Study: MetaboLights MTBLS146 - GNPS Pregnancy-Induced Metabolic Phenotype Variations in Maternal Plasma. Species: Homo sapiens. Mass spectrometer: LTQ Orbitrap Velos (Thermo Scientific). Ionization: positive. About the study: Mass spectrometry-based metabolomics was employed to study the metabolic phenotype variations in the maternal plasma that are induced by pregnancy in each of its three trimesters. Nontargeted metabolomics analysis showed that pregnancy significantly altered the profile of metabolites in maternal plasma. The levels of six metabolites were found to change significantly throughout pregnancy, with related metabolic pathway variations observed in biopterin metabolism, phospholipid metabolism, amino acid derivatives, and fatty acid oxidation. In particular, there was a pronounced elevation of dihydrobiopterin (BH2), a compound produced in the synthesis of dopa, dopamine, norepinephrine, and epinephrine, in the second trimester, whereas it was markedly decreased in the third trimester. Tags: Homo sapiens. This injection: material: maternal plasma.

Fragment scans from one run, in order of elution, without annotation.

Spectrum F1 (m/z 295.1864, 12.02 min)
mz,intensity
137.143,3
163.194,5
165.172,3
171.071,5
182.992,80
219.106,3
223.064,6
231.237,3
232.862,84
233.780,7
241.238,7
245.232,4
249.298,4
251.000,7
253.262,5
263.253,27
264.891,8
267.152,7
276.251,3
277.266,100
279.301,3
281.196,3

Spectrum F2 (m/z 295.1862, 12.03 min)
mz,intensity
141.076,2
147.154,2
163.210,3
165.085,3
169.157,2
183.085,100
185.047,2
218.909,5
223.187,2
225.158,2
232.933,60
234.035,2
235.221,6
237.167,4
245.311,2
251.070,4
252.234,4
253.319,3
265.182,7
266.296,3
267.220,2
277.309,74

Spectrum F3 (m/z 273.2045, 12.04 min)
mz,intensity
111.141,3
129.082,5
143.041,72
161.047,100
215.204,1
228.167,1
229.235,1
230.233,2
231.290,1
241.173,16
243.128,2
245.090,2

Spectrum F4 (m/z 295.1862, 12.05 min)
mz,intensity
157.102,1
165.130,2
171.144,1
183.027,100
185.223,2
199.241,1
207.265,2
218.977,2
222.996,2
224.253,1
232.837,55
233.934,3
235.087,2
249.232,2
251.026,5
259.305,3
262.301,3
263.260,11
264.311,2
265.153,4
266.330,3
277.222,35

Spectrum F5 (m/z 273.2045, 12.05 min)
mz,intensity
111.083,4
129.152,6
143.064,76
161.076,100
215.075,1
227.240,1
228.149,2
229.200,2
230.197,1
241.113,14
245.139,2

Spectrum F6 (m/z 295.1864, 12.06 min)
mz,intensity
149.155,2
160.186,2
173.200,2
183.164,100
211.232,6
219.176,2
221.217,2
223.099,2
225.201,2
232.898,54
235.212,4
249.272,2
251.284,3
254.309,2
259.118,6
262.121,2
263.229,12
265.158,8
268.998,2
277.239,48
279.331,2
280.291,3

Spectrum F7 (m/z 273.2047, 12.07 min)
mz,intensity
111.145,4
129.078,6
143.086,74
161.081,100
215.247,2
227.203,1
228.289,1
230.287,2
241.192,17
243.086,1
243.940,1
245.075,1
255.292,3

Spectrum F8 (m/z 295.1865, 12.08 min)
mz,intensity
95.130,2
141.099,2
171.084,2
177.216,2
183.110,100
209.094,2
218.974,3
232.909,42
233.938,2
235.258,5
237.136,2
245.282,2
250.876,5
252.207,2
253.248,2
263.228,8
264.234,4
265.103,6
266.211,3
267.218,3
277.269,50
280.320,2

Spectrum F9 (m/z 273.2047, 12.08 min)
mz,intensity
111.088,4
129.064,5
143.119,71
161.123,100
215.256,2
228.104,1
229.247,2
230.217,2
241.210,17
243.143,2
245.119,2
255.206,3

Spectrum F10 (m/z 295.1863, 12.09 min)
mz,intensity
165.127,3
171.205,2
181.092,2
183.052,100
199.144,2
201.141,2
219.045,4
225.276,2
232.960,48
233.970,6
235.285,3
249.185,2
251.209,3
253.228,3
263.187,17
264.129,3
265.095,5
266.297,3
267.320,7
277.288,45
279.232,2
280.176,2

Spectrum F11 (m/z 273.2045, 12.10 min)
mz,intensity
111.069,5
129.092,7
143.071,72
161.095,100
228.207,3
229.177,1
230.179,3
241.196,16
243.036,2

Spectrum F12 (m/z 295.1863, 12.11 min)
mz,intensity
165.112,3
171.100,3
183.068,100
203.035,4
207.125,2
218.960,3
221.209,4
232.941,59
233.829,3
237.193,6
238.213,4
249.301,3
250.069,3
251.156,5
254.218,3
259.185,4
263.247,11
264.006,2
265.153,14
266.321,5
267.244,2
277.343,65

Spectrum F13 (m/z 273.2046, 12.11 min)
mz,intensity
129.106,7
143.081,73
161.090,100
215.112,1
217.249,1
227.126,2
228.185,2
229.223,1
230.238,1
231.245,1
241.129,13
243.136,1
245.125,2
255.279,2
256.313,1
263.819,1

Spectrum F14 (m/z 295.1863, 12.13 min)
mz,intensity
147.135,2
162.156,3
183.069,100
185.171,3
213.121,2
219.015,4
223.159,3
232.871,67
235.088,2
239.111,2
248.944,3
250.309,2
250.948,4
252.250,2
253.254,3
263.120,17
264.272,7
265.067,9
267.279,3
277.250,46
278.085,2
280.289,4

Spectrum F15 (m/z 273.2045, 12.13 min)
mz,intensity
111.129,3
129.054,5
143.089,78
161.027,100
215.220,1
227.145,2
228.138,2
229.166,2
230.137,2
240.169,2
241.147,17
243.133,1
244.090,1
245.122,1
246.076,1
255.232,3
258.323,1

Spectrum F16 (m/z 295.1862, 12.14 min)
mz,intensity
183.077,100
197.120,3
199.153,3
218.981,2
223.062,5
232.930,81
234.042,6
237.204,4
239.182,3
249.313,4
251.268,9
252.302,5
259.310,4
262.275,4
263.252,19
265.163,8
266.144,3
267.236,8
268.153,2
276.300,3
277.287,59
280.236,4

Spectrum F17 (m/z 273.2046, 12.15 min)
mz,intensity
111.104,4
129.071,5
143.054,83
161.043,100
214.254,2
215.150,1
227.241,1
228.201,3
229.123,2
230.091,2
241.169,16
243.218,2
245.171,3
255.234,3
263.954,1

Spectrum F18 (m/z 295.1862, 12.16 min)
mz,intensity
161.177,3
165.168,3
171.136,3
183.053,100
197.197,2
219.024,4
223.202,5
232.885,70
233.937,7
235.159,3
239.194,2
249.288,3
250.248,6
251.149,7
262.307,4
263.137,7
264.149,5
265.102,11
267.263,6
277.300,45
278.315,3
279.245,6

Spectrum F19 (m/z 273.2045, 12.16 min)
mz,intensity
111.080,4
129.092,7
143.085,79
161.084,100
162.032,1
215.182,2
228.156,2
229.117,2
230.059,2
231.185,1
240.252,2
241.203,19
242.845,3
244.095,2
245.101,2
255.266,4

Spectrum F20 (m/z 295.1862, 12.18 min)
mz,intensity
137.122,1
166.124,1
179.083,1
183.040,84
219.840,1
223.056,4
232.917,100
233.910,5
235.240,4
237.215,3
240.217,2
241.296,2
250.784,6
258.760,1
263.164,13
264.268,4
265.142,9
266.166,3
267.281,4
277.292,27
279.201,2
280.279,2

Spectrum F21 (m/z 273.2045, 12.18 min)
mz,intensity
111.130,3
129.044,6
143.054,72
161.060,100
162.039,1
215.255,2
217.200,1
227.277,2
228.197,2
229.210,3
230.156,2
231.253,1
241.192,14
243.079,1
245.191,2
246.158,1
255.234,3

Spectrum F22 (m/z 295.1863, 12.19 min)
mz,intensity
133.158,2
165.198,4
171.071,4
183.088,100
202.997,3
218.966,3
223.122,3
232.934,96
233.944,4
235.011,3
236.963,4
245.252,3
250.845,12
252.213,4
253.247,2
263.279,14
264.297,5
265.048,16
267.283,3
277.319,52
279.256,4
280.284,8

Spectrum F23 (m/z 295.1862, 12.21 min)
mz,intensity
177.180,3
183.059,100
185.106,4
211.175,3
219.126,3
223.076,7
232.866,92
233.984,3
237.214,4
238.201,3
239.217,5
249.185,3
250.309,3
251.105,5
252.037,4
259.033,4
263.265,15
264.186,3
265.126,11
267.205,4
277.316,40
280.184,3

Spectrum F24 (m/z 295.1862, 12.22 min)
mz,intensity
171.179,2
183.026,69
193.223,3
219.069,7
223.133,2
232.989,100
234.034,4
235.270,3
238.226,4
239.152,2
250.897,9
252.162,2
253.311,2
254.252,2
263.084,10
264.161,6
265.103,8
266.254,3
267.253,4
277.278,29
280.249,3
281.299,2

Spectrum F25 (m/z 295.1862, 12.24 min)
mz,intensity
179.176,4
183.065,100
183.953,2
185.087,2
191.001,3
211.151,2
219.093,3
225.152,2
232.916,84
233.992,4
235.260,3
236.173,2
237.182,3
251.111,7
252.257,2
258.775,3
262.318,6
263.301,20
265.277,10
267.249,11
277.236,42
280.300,5

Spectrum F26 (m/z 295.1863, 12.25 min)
mz,intensity
135.173,2
161.179,2
169.107,2
183.043,77
210.917,2
217.194,3
219.106,3
225.175,3
232.911,100
233.926,8
235.178,4
251.069,10
252.247,6
253.213,3
263.249,15
264.152,7
265.104,10
266.034,2
267.174,4
277.175,34
279.311,2
280.298,4

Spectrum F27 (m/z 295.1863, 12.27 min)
mz,intensity
137.052,3
171.090,3
183.021,72
193.228,3
217.096,2
221.063,2
223.010,4
232.899,100
234.020,7
237.145,3
239.188,2
249.209,3
252.272,4
253.214,3
262.198,8
263.157,17
264.074,4
265.082,9
266.322,5
267.217,4
277.265,26
280.286,4

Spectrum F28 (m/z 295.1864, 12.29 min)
mz,intensity
161.119,2
183.019,63
211.211,2
221.131,2
223.147,4
232.933,100
233.883,7
235.087,3
237.186,4
238.278,3
251.305,7
253.205,3
254.301,3
263.296,14
264.252,2
265.151,13
266.145,3
267.187,9
277.228,30
278.338,2
280.210,2
286.720,2

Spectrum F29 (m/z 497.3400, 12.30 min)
mz,intensity
185.146,4
478.686,100
480.316,1

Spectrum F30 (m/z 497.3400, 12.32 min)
mz,intensity
185.190,4
258.271,1
478.730,100
479.660,50
480.318,2

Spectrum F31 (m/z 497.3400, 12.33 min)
mz,intensity
185.109,4
478.681,100
479.436,30

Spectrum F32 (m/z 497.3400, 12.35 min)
mz,intensity
185.122,4
258.221,1
478.659,100
479.581,51

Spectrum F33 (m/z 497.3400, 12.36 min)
mz,intensity
185.130,6
258.210,1
313.380,1
419.366,1
479.442,100

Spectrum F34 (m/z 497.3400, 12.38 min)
mz,intensity
185.114,4
258.209,1
478.660,100
479.570,59

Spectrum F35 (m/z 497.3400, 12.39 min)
mz,intensity
185.071,11
258.197,2
419.339,1
479.332,100
479.957,5

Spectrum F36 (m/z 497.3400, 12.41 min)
mz,intensity
185.115,3
478.664,100
479.433,41

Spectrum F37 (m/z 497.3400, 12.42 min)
mz,intensity
185.084,3
478.664,100
479.403,29

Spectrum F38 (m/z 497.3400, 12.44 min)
mz,intensity
185.109,3
258.253,1
478.702,100
479.402,33
480.069,2

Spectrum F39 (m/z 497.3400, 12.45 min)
mz,intensity
185.082,7
258.179,2
419.382,1
479.489,100

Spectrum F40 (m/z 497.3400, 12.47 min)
mz,intensity
185.118,4
478.677,100
479.570,61

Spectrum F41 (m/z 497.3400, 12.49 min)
mz,intensity
185.120,4
478.667,100
479.441,42

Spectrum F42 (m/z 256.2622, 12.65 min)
mz,intensity
79.060,2
83.094,7
85.113,8
88.116,100
93.110,6
95.126,5
97.122,11
102.093,97
116.128,42
130.134,20
135.118,5
139.139,2
149.148,4
158.190,15
172.153,14
186.124,17
200.213,10
214.249,7
226.289,7
227.177,3
228.227,2
241.180,3

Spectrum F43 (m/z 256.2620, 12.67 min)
mz,intensity
74.064,5
81.112,5
83.077,9
85.115,7
86.092,3
88.095,98
97.120,12
102.100,100
107.085,5
109.145,5
111.088,6
116.114,46
121.137,4
130.159,19
144.133,13
149.120,4
172.193,16
186.196,15
200.181,12
214.210,8
219.251,3
226.253,5

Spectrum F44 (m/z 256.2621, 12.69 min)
mz,intensity
74.100,5
86.111,4
88.111,100
97.116,9
100.113,8
114.150,4
116.144,39
121.073,4
123.144,2
130.144,18
135.166,5
144.137,17
158.162,13
163.145,2
172.186,15
186.182,16
200.214,17
213.162,2
214.271,7
227.197,3
238.286,3
241.285,2

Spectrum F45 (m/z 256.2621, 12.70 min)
mz,intensity
77.097,7
95.115,35
97.126,66
107.121,18
114.096,34
121.126,29
135.139,36
139.099,13
144.163,75
163.212,18
172.210,100
186.232,94
187.239,9
200.200,54
212.183,13
213.101,10
226.233,16
227.044,36
229.226,6
239.238,11
240.184,5
241.204,15

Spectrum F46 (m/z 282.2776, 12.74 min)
mz,intensity
121.159,5
142.186,4
149.155,10
151.188,4
153.171,3
156.198,4
163.184,8
165.214,4
167.194,3
170.179,3
177.228,7
181.203,3
184.205,5
191.173,6
195.202,2
198.181,5
209.237,1
212.206,4
265.303,100

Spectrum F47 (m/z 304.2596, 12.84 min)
mz,intensity
135.138,26
149.108,42
163.119,33
177.071,32
193.187,31
203.190,37
205.137,47
207.122,41
219.145,47
229.106,44
233.131,52
247.203,100
248.280,26
259.320,48
261.269,56
272.244,25
273.230,31
275.198,34
276.180,27
286.191,27
299.318,36
301.288,51

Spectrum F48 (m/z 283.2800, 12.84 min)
mz,intensity
109.146,5
114.121,4
123.164,3
128.169,6
135.130,8
137.173,4
149.140,9
150.186,6
163.172,6
164.153,6
170.195,4
177.193,5
178.173,4
184.206,4
185.179,3
191.204,4
192.186,4
227.257,5
247.310,27
248.315,79
265.331,35
266.312,100

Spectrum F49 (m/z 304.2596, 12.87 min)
mz,intensity
163.133,24
189.129,26
191.018,36
203.117,38
207.094,38
219.113,44
229.086,29
231.249,25
233.174,48
247.180,100
248.223,30
249.197,26
257.272,25
258.273,27
259.272,61
260.232,35
261.214,47
262.149,27
272.244,24
275.296,32
299.174,32
301.266,38

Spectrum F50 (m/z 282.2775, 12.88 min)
mz,intensity
100.116,10
134.157,3
149.167,100
163.190,86
167.208,26
170.199,46
177.223,58
184.237,40
191.232,48
195.174,18
198.244,46
205.222,11
239.249,4

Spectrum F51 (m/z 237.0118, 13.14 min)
mz,intensity
177.023,7
179.052,13
180.179,1
191.184,1
193.019,100
194.021,4
195.116,2
196.159,1
204.961,34
207.043,30
209.024,75
210.042,5
219.246,5
223.038,5

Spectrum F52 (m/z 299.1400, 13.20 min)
mz,intensity
198.085,6
211.103,5
212.107,6
225.130,6
226.133,13
227.145,6
238.142,7
239.161,19
240.134,20
241.143,4
253.180,6
254.173,18
255.158,15
256.170,8
257.161,17
269.159,3
271.193,100
272.184,13
281.233,13
282.200,17
284.171,29
285.197,5

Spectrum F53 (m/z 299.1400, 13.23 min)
mz,intensity
198.083,6
211.113,5
212.152,7
225.179,6
226.182,12
227.213,6
238.182,6
239.149,18
240.161,21
253.222,6
254.211,16
255.225,18
256.207,7
257.214,14
269.158,4
271.220,100
272.190,13
281.232,10
282.213,17
283.204,3
284.220,25
285.192,5

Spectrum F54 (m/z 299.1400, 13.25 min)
mz,intensity
197.111,3
198.089,5
211.120,6
212.168,8
225.163,7
226.156,11
227.193,7
238.180,8
239.193,19
240.182,21
253.212,5
254.190,16
255.231,18
256.226,8
257.214,19
269.268,4
271.189,100
272.207,15
281.241,9
282.185,17
284.199,24
285.285,4

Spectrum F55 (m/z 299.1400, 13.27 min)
mz,intensity
198.097,6
211.185,5
212.137,7
225.119,7
226.139,14
227.164,5
238.154,7
239.179,18
240.189,24
241.232,3
253.187,6
254.204,17
255.203,18
256.192,9
257.218,18
269.199,5
271.221,100
272.209,13
281.235,11
282.228,15
283.189,4
284.194,28

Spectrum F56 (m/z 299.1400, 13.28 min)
mz,intensity
197.100,4
198.108,6
211.158,6
212.168,7
225.126,7
226.160,13
227.157,6
238.199,8
239.157,17
240.187,23
253.204,6
254.207,16
255.223,19
256.193,9
257.203,20
269.200,6
271.198,100
272.225,12
281.226,12
282.174,15
284.209,28
285.223,4

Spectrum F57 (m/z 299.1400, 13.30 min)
mz,intensity
198.143,6
211.143,5
212.165,7
225.135,6
226.159,13
227.186,5
238.182,6
239.184,21
240.188,22
241.169,4
253.201,5
254.196,15
255.232,18
256.190,8
257.179,18
269.168,4
271.245,100
272.213,14
281.294,10
282.196,14
284.172,27
285.252,3

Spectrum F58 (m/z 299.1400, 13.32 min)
mz,intensity
198.144,7
211.197,6
212.168,7
225.189,6
226.189,14
227.194,6
238.223,8
239.216,18
240.211,23
253.240,6
254.246,18
255.241,19
256.227,8
257.238,18
267.266,3
269.296,5
271.239,100
272.287,13
281.320,14
282.236,17
284.233,27
285.216,4

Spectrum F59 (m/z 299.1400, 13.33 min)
mz,intensity
198.148,6
211.126,6
212.141,6
225.112,7
226.205,13
227.165,5
238.150,6
239.167,20
240.131,22
241.163,4
253.173,5
254.188,16
255.185,18
256.149,8
257.167,20
269.127,5
271.188,100
272.187,14
281.194,12
282.160,15
284.168,28
285.163,5

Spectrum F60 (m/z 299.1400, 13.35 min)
mz,intensity
198.143,6
211.128,5
212.165,8
225.123,7
226.170,12
227.173,5
238.153,7
239.182,21
240.150,22
241.181,4
253.179,7
254.191,17
255.202,19
256.193,9
257.205,17
269.240,5
271.203,100
272.199,15
281.246,11
282.191,15
284.196,28
285.170,4
